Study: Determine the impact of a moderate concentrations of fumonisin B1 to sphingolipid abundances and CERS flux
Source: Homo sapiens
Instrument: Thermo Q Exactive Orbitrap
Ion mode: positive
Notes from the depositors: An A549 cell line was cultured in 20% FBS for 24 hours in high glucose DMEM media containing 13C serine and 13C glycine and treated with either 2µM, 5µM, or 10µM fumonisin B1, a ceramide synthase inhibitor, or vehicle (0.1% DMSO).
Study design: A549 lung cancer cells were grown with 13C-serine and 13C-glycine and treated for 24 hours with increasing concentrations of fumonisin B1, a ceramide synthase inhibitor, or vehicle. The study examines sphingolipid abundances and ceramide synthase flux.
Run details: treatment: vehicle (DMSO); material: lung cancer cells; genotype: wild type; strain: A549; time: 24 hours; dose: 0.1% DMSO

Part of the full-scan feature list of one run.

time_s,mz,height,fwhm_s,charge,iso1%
494,598.490,8.1e5,5,1,37
494,876.664,2.0e5,5,1,42
494,536.318,6.3e5,5,1,24
494,341.306,2.2e5,6,1,22
495,482.325,1.3e6,5,1,31
495,504.307,3.8e5,5,1,29
495,526.289,2.4e5,5,1,23
495,553.345,1.6e5,5,1,36
495,506.314,1.5e5,5,1,24
496,484.332,5.7e5,5,1,21
496,680.451,3.9e5,5,-,-
496,447.382,1.1e6,6,1,28
496,425.400,4.7e5,5,1,26
496,442.426,2.8e5,5,1,26
496,407.389,2.6e5,5,1,26
497,364.343,5.1e5,5,1,18
497,347.316,2.9e5,5,1,19
497,461.398,2.7e5,6,1,34
497,369.298,2.6e5,5,1,17
497,532.341,1.6e5,5,1,37
498,353.267,2.1e6,5,1,20
498,331.285,1.4e6,5,1,20
498,313.274,9.3e5,5,1,19
498,348.312,4.7e5,5,1,19
498,832.638,2.3e5,5,1,41
498,586.315,4.4e5,5,1,26
499,554.464,8.0e5,5,1,30
500,550.388,7.3e5,6,1,33
500,436.356,1.6e5,5,-,-
501,311.295,3.1e5,9,1,20
501,788.612,2.5e5,5,1,47
503,565.401,2.2e5,5,1,30
504,543.420,1.0e6,5,1,29
504,510.438,6.5e5,5,1,27
504,303.290,4.0e5,5,1,20
504,320.316,2.7e5,5,1,16
504,327.290,2.5e5,11,-,-
504,325.272,2.3e5,5,1,16
504,393.298,2.3e5,6,1,21
505,744.585,2.5e5,5,1,39
505,495.442,1.8e5,8,1,30
507,538.388,1.8e5,5,1,36
508,501.372,3.5e5,5,1,30
508,360.353,2.1e5,5,1,25
508,523.354,1.6e5,5,-,-
510,385.380,1.7e5,6,1,25
511,466.411,3.8e5,5,1,25
511,700.559,2.4e5,5,1,35
514,508.377,6.2e5,6,1,27
514,651.382,3.4e5,5,1,39
514,459.266,5.7e5,5,1,26
515,656.532,2.4e5,5,1,39
515,637.469,1.7e5,5,2,65
516,542.413,6.2e5,5,-,-
516,538.388,5.4e5,5,1,35
516,623.359,4.2e5,4,1,27
516,498.452,3.2e5,6,1,25
516,357.147,1.7e5,32,-,-
517,506.327,7.7e5,4,1,27
517,560.369,7.2e5,3,1,24
517,581.375,6.6e5,4,1,30
517,635.497,5.9e5,6,-,-
517,503.408,5.6e5,6,1,25
517,530.359,3.4e5,4,1,34
517,439.319,3.0e5,4,-,-
517,422.384,2.9e5,5,-,-
517,383.283,2.5e5,6,1,27
517,463.414,2.2e5,6,1,37
517,481.426,2.2e5,8,-,-
517,629.479,2.1e5,6,1,52
517,731.693,2.0e5,82,1,52
517,353.266,1.9e5,5,-,-
517,673.364,1.6e5,4,-,-
517,405.358,1.6e5,5,-,-
518,532.375,5.4e5,4,1,35
518,564.395,5.2e5,4,-,-
518,613.515,5.1e5,5,1,45
518,510.392,4.4e5,5,1,40
518,517.423,3.9e5,5,1,33
518,447.381,2.3e5,6,-,-
518,497.382,2.2e5,5,-,-
518,546.353,2.2e5,4,1,27
518,736.648,2.2e5,5,1,40
518,607.498,2.1e5,4,-,-
518,541.421,2.1e5,4,-,-
518,505.423,1.9e5,6,1,42
518,421.329,1.8e5,5,-,-
518,345.217,1.6e5,6,-,-
518,307.261,6.0e5,3,1,15
518,667.555,2.5e5,4,1,35
518,561.450,2.0e5,7,1,33
518,891.770,2.0e5,4,1,54
518,591.533,2.0e5,4,1,48
518,365.278,1.8e5,5,-,-
518,353.285,1.6e5,5,-,-
518,689.536,1.5e5,5,1,41
519,636.501,2.2e5,6,-,-
519,628.195,7.9e5,5,1,56
519,533.455,7.0e5,4,1,33
519,457.193,2.1e5,4,-,-
519,589.481,2.0e5,6,1,45
520,369.352,1.2e6,5,1,31
520,575.465,6.1e5,6,1,37
520,360.352,5.0e5,5,1,20
520,511.283,3.5e5,5,-,-
520,480.311,3.2e5,5,-,-
520,393.298,2.7e5,6,1,23
520,355.070,2.6e5,5,-,-
520,612.505,2.4e5,5,-,-
520,308.143,1.8e5,4,-,-
520,463.376,1.7e5,9,-,-
520,551.392,1.7e5,5,-,-
520,545.336,1.1e6,5,1,23
520,407.313,5.0e5,5,1,28
520,488.312,2.9e5,5,1,29
520,500.366,2.0e5,5,-,-
521,466.330,8.4e5,6,1,25
521,510.294,1.8e5,6,-,-
521,726.573,1.6e5,5,1,39
521,603.294,1.5e5,6,1,31
524,439.358,2.7e5,5,1,35
525,408.309,1.0e6,5,1,23
525,424.283,2.2e5,5,1,26
525,568.479,1.9e5,5,1,28
526,682.548,1.9e5,4,1,26
527,363.253,4.2e5,15,1,24
529,358.368,7.8e5,6,1,19
532,524.453,1.7e5,5,1,33
532,340.394,3.3e5,15,1,22
532,393.373,2.0e5,7,1,33
533,473.282,1.9e6,5,1,28
533,417.219,2.8e5,5,1,19
533,490.309,2.0e5,5,1,30
533,313.274,1.7e5,6,1,19
535,992.748,1.8e5,5,1,51
537,395.389,1.3e6,5,1,27
537,412.415,6.3e5,5,1,26
537,417.371,2.8e5,5,1,26
538,424.283,1.8e5,5,1,25
539,408.309,6.6e5,5,1,20
539,948.721,2.3e5,5,1,46
541,306.277,1.6e5,5,1,20
542,552.403,5.7e5,5,1,30
542,463.415,2.4e5,7,1,31
542,474.314,1.9e5,4,1,28
543,379.318,2.4e5,5,1,20
543,904.695,2.8e5,5,1,53
543,313.274,2.2e5,6,1,21
544,355.321,1.9e5,5,1,22
544,357.300,2.5e5,5,1,17
544,379.282,1.8e5,5,1,24
547,465.431,4.2e5,8,1,30
547,447.420,2.6e5,8,1,30
548,860.668,3.6e5,5,1,45
548,482.457,2.7e5,9,1,26
549,487.413,1.7e5,9,1,38
550,489.428,1.2e6,5,1,29
550,467.446,3.5e5,5,1,32
550,484.473,3.5e5,5,1,28
550,503.444,2.8e5,6,1,35
550,449.435,1.9e5,5,1,34
550,341.305,9.7e5,5,1,22
551,359.316,1.1e6,5,1,22
551,376.342,5.9e5,5,1,18
552,310.310,1.5e6,5,1,21
552,927.460,1.8e5,5,2,95
552,816.641,5.4e5,5,1,45
552,332.292,4.0e5,5,1,19
552,657.235,3.5e5,5,1,24
552,905.479,2.1e5,4,2,87
555,331.321,1.2e6,5,1,20
555,353.303,7.2e5,5,1,17
555,421.329,3.8e5,5,1,22
555,327.289,1.7e5,5,1,20
555,399.347,2.5e5,5,1,27
555,348.347,2.4e5,5,1,18
556,772.615,5.0e5,5,1,37
558,312.326,5.6e5,5,1,22
558,559.470,1.7e5,8,1,32
559,356.316,1.6e5,5,1,23
560,702.215,7.5e5,4,1,55
561,728.589,5.2e5,5,1,38
564,423.323,3.0e5,5,1,35
565,325.310,2.0e5,6,1,19
565,313.321,8.0e5,5,1,19
565,342.337,2.4e5,5,1,20
567,684.563,4.5e5,5,1,36
567,311.294,4.1e5,5,1,20
567,393.298,1.6e5,5,1,28
567,561.486,2.7e5,7,1,33
567,536.408,1.9e5,6,1,31
567,328.321,1.6e5,4,1,16
568,358.308,2.5e5,5,1,19
568,336.326,1.1e6,5,1,23
569,523.472,2.8e5,8,1,40
570,540.499,2.9e5,6,-,-
570,545.454,2.6e5,7,1,41
570,494.361,1.1e6,5,1,24
570,357.274,2.6e5,4,-,-
570,360.326,2.2e5,4,-,-
570,704.531,1.7e5,7,-,-
571,516.343,3.1e5,5,-,-
571,538.325,2.1e5,5,-,-
571,1139.159,2.0e5,4,-,-
571,406.389,1.9e6,5,1,30
571,411.344,1.7e6,6,1,20
571,640.536,6.4e5,5,1,48
571,538.423,2.8e5,6,-,-
571,760.302,1.8e5,27,-,-
572,819.517,1.2e6,4,1,48
572,436.342,7.2e5,4,1,25
572,449.337,4.0e5,5,-,-
572,1371.811,1.8e5,2,-,-
572,422.326,1.6e5,5,-,-
572,408.311,4.2e5,3,-,-
572,441.334,3.7e5,5,-,-
572,383.331,2.7e5,5,-,-
573,358.331,3.4e5,5,-,-
573,901.520,2.7e5,6,1,42
573,663.454,2.7e5,6,1,67
573,575.502,1.7e5,10,-,-
573,756.291,1.6e5,13,-,-
574,397.147,2.3e5,5,-,-
574,495.269,1.8e5,5,-,-
574,538.444,4.9e5,5,-,-
574,371.163,2.3e5,75,-,-
576,783.575,2.0e5,4,1,44
576,371.316,1.6e6,6,1,22
576,710.455,1.8e5,4,1,65
577,388.342,3.8e5,5,1,19
577,393.297,3.0e5,5,1,28
578,596.510,3.8e5,5,1,36
578,730.547,4.4e5,5,1,42
578,752.529,2.5e5,6,1,43
579,505.462,2.1e5,8,-,-
580,1153.175,2.0e5,5,1,38
580,617.512,1.6e5,18,-,-
581,360.290,3.3e5,4,1,25
581,595.614,1.8e5,4,-,-
582,320.292,6.0e5,5,1,21
582,609.630,5.2e5,4,1,40
582,300.317,1.6e5,4,-,-
582,358.368,3.0e5,4,1,22
583,623.645,1.9e6,4,1,39
583,469.387,1.9e6,4,1,25
583,447.405,1.8e6,6,1,27
583,334.308,1.6e6,4,1,20
583,552.484,3.6e5,5,1,35
583,645.627,3.6e5,3,1,39
583,407.350,1.9e5,5,-,-
583,387.362,1.8e5,6,1,25
583,401.342,1.9e5,6,-,-
584,368.425,1.6e6,22,-,-
585,319.263,2.4e5,4,1,22
586,336.290,2.9e5,5,1,26
587,369.428,4.1e5,21,-,-
589,776.298,1.6e6,7,1,31
589,798.280,9.3e5,6,1,30
590,508.458,2.2e5,5,1,35
590,580.434,1.5e5,6,-,-
591,435.420,2.3e5,6,1,32
591,1167.191,1.6e5,5,1,35
592,540.327,4.0e5,7,1,41
592,523.300,2.0e6,7,1,40
592,545.282,5.1e5,7,1,44
592,571.397,1.9e5,5,-,-
593,437.436,1.3e6,5,1,32
593,350.342,1.6e5,4,-,-
593,454.462,6.9e5,5,1,34
593,766.545,4.3e5,5,-,-
593,792.292,2.8e5,6,1,35
594,749.544,3.1e5,5,1,51
594,459.417,2.3e5,6,1,33
594,814.274,2.0e5,6,1,39
594,505.447,8.7e5,7,1,28
594,527.429,8.0e5,7,1,33
594,745.566,3.8e5,5,1,29
595,681.428,2.1e5,5,1,58
596,698.455,2.0e5,4,1,46
596,1365.858,5.6e5,5,1,73
596,790.313,2.4e5,9,-,-
596,705.414,2.4e5,4,2,83
597,1387.840,5.8e5,5,1,72
597,1382.885,4.9e5,5,1,82
597,505.461,2.2e5,10,-,-
597,700.886,1.1e6,5,2,69
597,689.895,2.8e5,4,2,58
597,414.358,2.4e5,5,-,-
597,1382.796,2.3e5,5,1,34
597,815.484,1.6e5,11,-,-
598,776.233,8.0e5,5,1,64
598,678.904,3.5e5,4,2,61
598,460.415,3.1e5,4,-,-
598,708.868,1.6e5,3,-,-
598,680.889,2.8e5,5,2,80
598,425.378,2.6e5,4,-,-
598,606.450,2.2e5,7,1,48
598,1400.764,2.0e5,3,1,102
599,711.877,7.2e5,5,2,77
599,429.373,4.4e5,8,1,40
599,1394.756,1.9e5,4,-,-
599,775.285,1.4e6,14,-,-
599,772.302,3.3e5,8,-,-
599,810.529,2.0e5,14,1,58
600,796.263,9.0e5,9,1,36
600,507.477,6.7e5,6,1,45
600,748.548,2.0e5,17,-,-
600,1169.716,1.9e5,5,-,-
600,529.459,3.9e5,4,1,26
600,846.828,2.3e5,3,-,-
600,1135.711,2.0e5,4,-,-
600,775.491,1.9e5,7,-,-
600,1034.994,1.8e5,3,1,93
601,303.304,7.1e5,4,1,27
601,376.298,6.1e5,4,1,26
601,509.493,4.8e5,4,-,-
601,524.504,4.1e5,6,1,46
601,545.491,4.0e5,5,1,43
601,647.512,3.9e5,4,1,39
601,385.346,3.6e5,4,-,-
601,1006.662,2.4e5,5,1,66
601,367.336,2.0e5,4,-,-
601,520.509,1.9e5,6,-,-
601,682.562,1.8e5,6,-,-
601,531.475,1.9e6,4,1,31
601,911.482,1.4e6,9,1,43
601,744.562,1.0e6,6,1,51
601,526.520,5.3e5,4,1,33
601,489.467,4.1e5,6,1,46
601,568.530,2.8e5,4,1,52
601,383.400,2.1e5,5,-,-
601,760.303,2.0e5,12,-,-
601,847.831,2.0e5,3,-,-
601,1066.543,1.9e5,3,1,76
601,868.810,1.9e5,3,-,-
601,442.327,1.8e5,4,-,-
601,550.519,1.8e5,4,-,-
601,542.478,1.6e5,7,-,-
601,660.490,1.6e5,7,-,-
602,1175.704,1.1e6,5,1,71
602,766.544,5.6e5,4,1,52
602,563.488,3.6e5,7,-,-
602,355.368,3.4e5,5,-,-
602,1197.686,2.5e5,4,1,90
602,927.455,2.2e5,4,-,-
602,605.550,2.1e5,5,-,-
602,605.513,1.7e5,10,-,-
602,547.472,1.6e5,13,-,-
602,986.927,1.6e5,5,-,-
602,449.360,3.1e5,7,-,-
602,1170.749,2.3e5,4,1,57
602,427.378,2.2e5,6,-,-
602,969.440,1.9e5,9,-,-
602,491.483,1.6e5,9,-,-
603,746.568,2.1e5,6,-,-
603,865.500,3.8e5,4,1,47
604,788.297,4.2e5,10,1,33
604,650.476,2.3e5,4,-,-
604,841.500,2.3e5,11,1,58
605,836.544,2.9e5,12,-,-
605,577.519,1.9e5,21,-,-
605,585.470,4.1e5,8,1,36
605,454.462,2.4e5,7,1,35
605,1229.738,1.8e5,5,1,68
606,822.516,1.6e6,5,1,47
606,817.560,1.5e6,5,1,45
606,800.534,9.4e5,4,1,45
606,844.498,4.8e5,5,1,45
606,750.565,1.8e5,5,-,-
607,867.518,1.8e6,9,1,61
607,831.496,7.2e5,5,1,62
607,905.474,3.0e5,10,1,54
607,539.497,1.9e5,5,-,-
607,601.517,2.3e5,10,-,-
607,824.581,1.8e5,22,1,63
607,541.531,1.8e5,5,1,42
608,770.480,2.1e5,5,-,-
608,1592.024,1.8e5,4,-,-
608,724.507,1.7e5,5,-,-
608,747.495,1.5e6,5,1,38
609,860.544,4.0e5,10,1,57
609,843.518,1.8e5,7,1,54
609,1380.799,4.7e5,4,1,67
609,769.477,4.3e5,5,-,-
609,1375.843,4.1e5,5,1,69
609,1358.817,3.3e5,5,1,77
610,939.596,2.3e5,5,1,73
610,825.507,1.9e5,5,-,-
610,801.507,1.8e5,5,1,40
611,934.641,1.5e6,5,1,58
611,419.316,1.0e6,20,-,-
611,441.298,2.5e5,17,1,26
611,387.289,2.3e5,14,1,28
611,350.342,1.6e5,5,-,-
611,695.508,1.6e5,9,1,39
611,673.528,6.4e5,6,1,42
611,756.311,2.7e5,14,-,-
612,420.319,2.9e5,15,-,-
612,756.272,1.5e5,20,-,-
613,539.497,2.4e5,5,-,-
